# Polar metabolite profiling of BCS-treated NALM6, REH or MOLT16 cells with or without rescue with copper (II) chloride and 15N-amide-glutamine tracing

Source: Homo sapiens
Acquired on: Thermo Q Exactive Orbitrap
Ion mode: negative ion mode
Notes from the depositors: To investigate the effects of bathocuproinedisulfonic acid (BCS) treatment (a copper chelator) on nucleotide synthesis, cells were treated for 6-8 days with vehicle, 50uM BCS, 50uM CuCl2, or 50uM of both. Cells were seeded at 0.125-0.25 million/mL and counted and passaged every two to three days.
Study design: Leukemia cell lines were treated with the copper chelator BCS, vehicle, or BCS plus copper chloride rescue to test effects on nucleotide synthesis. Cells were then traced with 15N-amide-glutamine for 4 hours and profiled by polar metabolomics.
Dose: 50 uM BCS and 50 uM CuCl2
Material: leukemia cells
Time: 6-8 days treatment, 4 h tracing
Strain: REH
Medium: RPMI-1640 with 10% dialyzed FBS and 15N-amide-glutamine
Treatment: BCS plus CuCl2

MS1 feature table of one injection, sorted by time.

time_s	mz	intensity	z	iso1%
724	335.063	9.3e5	-	-
724	75.009	4.8e5	-	-
724	273.007	4.2e5	-	-
724	261.073	1.9e5	-	-
724	270.992	1.7e5	-	-
725	287.954	3.0e5	-	-
725	247.058	2.1e5	-	-
725	361.053	1.9e5	-	-
725	203.021	1.9e5	-	-
726	275.019	1.6e5	-	-
727	265.021	4.9e5	-	-
727	258.985	1.6e5	-	-
728	320.063	6.0e5	-	-
728	113.026	1.9e5	-	-
730	118.944	2.4e5	-	-
730	135.058	1.6e5	-	-
731	595.925	2.7e5	-	-
731	96.960	2.1e6	-	-
731	403.993	4.4e5	-	-
731	272.042	2.1e5	-	-
731	78.959	2.0e5	-	-
731	304.983	1.9e5	-	-
731	216.910	1.6e5	-	-
731	460.053	1.5e5	1	14
733	235.010	1.0e6	1	8
733	390.982	4.8e5	-	-
734	252.461	9.3e5	2	36
734	442.018	2.0e5	-	-
734	505.928	1.7e6	1	26
734	482.962	1.7e6	-	-
734	504.931	5.5e5	-	-
734	391.034	4.0e5	-	-
734	251.963	3.8e5	-	-
734	231.016	3.5e5	-	-
734	402.996	1.9e5	-	-
736	111.010	1.6e6	-	-
736	124.000	1.5e6	-	-
736	186.006	9.5e5	1	8
736	142.016	4.4e5	-	-
736	290.968	3.0e5	-	-
